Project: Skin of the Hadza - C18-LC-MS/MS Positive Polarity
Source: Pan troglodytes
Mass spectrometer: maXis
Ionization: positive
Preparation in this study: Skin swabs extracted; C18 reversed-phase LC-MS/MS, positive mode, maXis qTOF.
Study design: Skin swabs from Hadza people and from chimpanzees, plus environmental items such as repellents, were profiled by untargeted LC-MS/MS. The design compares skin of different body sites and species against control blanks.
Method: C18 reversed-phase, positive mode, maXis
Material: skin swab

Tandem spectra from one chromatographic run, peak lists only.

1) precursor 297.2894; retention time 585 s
mz 111.115 | rel_int 22
mz 143.114 | rel_int 22
mz 158.964 | rel_int 19
mz 175.122 | rel_int 24
mz 183.077 | rel_int 18
mz 184.895 | rel_int 22
mz 208.916 | rel_int 16
mz 211.785 | rel_int 17
mz 226.080 | rel_int 22
mz 230.991 | rel_int 22
mz 250.877 | rel_int 16
mz 252.876 | rel_int 47
mz 263.157 | rel_int 25
mz 297.290 | rel_int 100

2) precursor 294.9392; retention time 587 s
mz 90.976 | rel_int 54
mz 109.101 | rel_int 19
mz 112.116 | rel_int 17
mz 157.134 | rel_int 17
mz 158.964 | rel_int 56
mz 161.200 | rel_int 18
mz 190.097 | rel_int 18
mz 196.201 | rel_int 17
mz 226.954 | rel_int 100
mz 254.286 | rel_int 21
mz 267.240 | rel_int 18
mz 279.201 | rel_int 24
mz 293.217 | rel_int 19
mz 293.304 | rel_int 19

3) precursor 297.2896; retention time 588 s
mz 98.100 | rel_int 25
mz 101.072 | rel_int 21
mz 126.132 | rel_int 28
mz 155.169 | rel_int 27
mz 158.961 | rel_int 20
mz 161.013 | rel_int 23
mz 161.034 | rel_int 24
mz 162.995 | rel_int 22
mz 210.225 | rel_int 19
mz 227.958 | rel_int 23
mz 231.097 | rel_int 27
mz 237.132 | rel_int 20
mz 252.975 | rel_int 27
mz 297.291 | rel_int 100

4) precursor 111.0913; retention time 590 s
mz 95.060 | rel_int 10
mz 111.094 | rel_int 100

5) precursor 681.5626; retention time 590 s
mz 201.133 | rel_int 12
mz 216.928 | rel_int 9
mz 216.963 | rel_int 10
mz 218.915 | rel_int 10
mz 226.949 | rel_int 12
mz 251.088 | rel_int 9
mz 272.921 | rel_int 9
mz 273.184 | rel_int 12
mz 326.149 | rel_int 11
mz 374.654 | rel_int 9
mz 438.282 | rel_int 9
mz 678.625 | rel_int 10
mz 679.834 | rel_int 11
mz 681.560 | rel_int 100

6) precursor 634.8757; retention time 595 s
mz 158.963 | rel_int 32
mz 212.138 | rel_int 11
mz 226.876 | rel_int 13
mz 226.952 | rel_int 100
mz 252.878 | rel_int 11
mz 284.985 | rel_int 12
mz 302.228 | rel_int 12
mz 362.926 | rel_int 46
mz 430.913 | rel_int 75
mz 460.176 | rel_int 11
mz 462.799 | rel_int 13
mz 498.902 | rel_int 15
mz 556.873 | rel_int 12
mz 566.891 | rel_int 11

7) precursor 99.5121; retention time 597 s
mz 78.998 | rel_int 9
mz 79.016 | rel_int 10
mz 83.996 | rel_int 14
mz 88.003 | rel_int 45
mz 89.001 | rel_int 24
mz 97.009 | rel_int 100
mz 98.006 | rel_int 33

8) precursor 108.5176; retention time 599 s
mz 87.004 | rel_int 21
mz 87.059 | rel_int 4
mz 88.002 | rel_int 4
mz 89.001 | rel_int 17
mz 95.889 | rel_int 14
mz 96.008 | rel_int 23
mz 97.029 | rel_int 31
mz 97.923 | rel_int 7
mz 98.013 | rel_int 100
mz 98.893 | rel_int 13
mz 104.991 | rel_int 21

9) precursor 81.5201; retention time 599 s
mz 79.018 | rel_int 100
mz 80.017 | rel_int 6

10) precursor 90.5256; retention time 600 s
mz 79.000 | rel_int 5
mz 79.018 | rel_int 32
mz 79.037 | rel_int 5
mz 80.013 | rel_int 5
mz 85.077 | rel_int 4
mz 87.004 | rel_int 15
mz 88.023 | rel_int 100
mz 89.003 | rel_int 3
mz 89.024 | rel_int 9
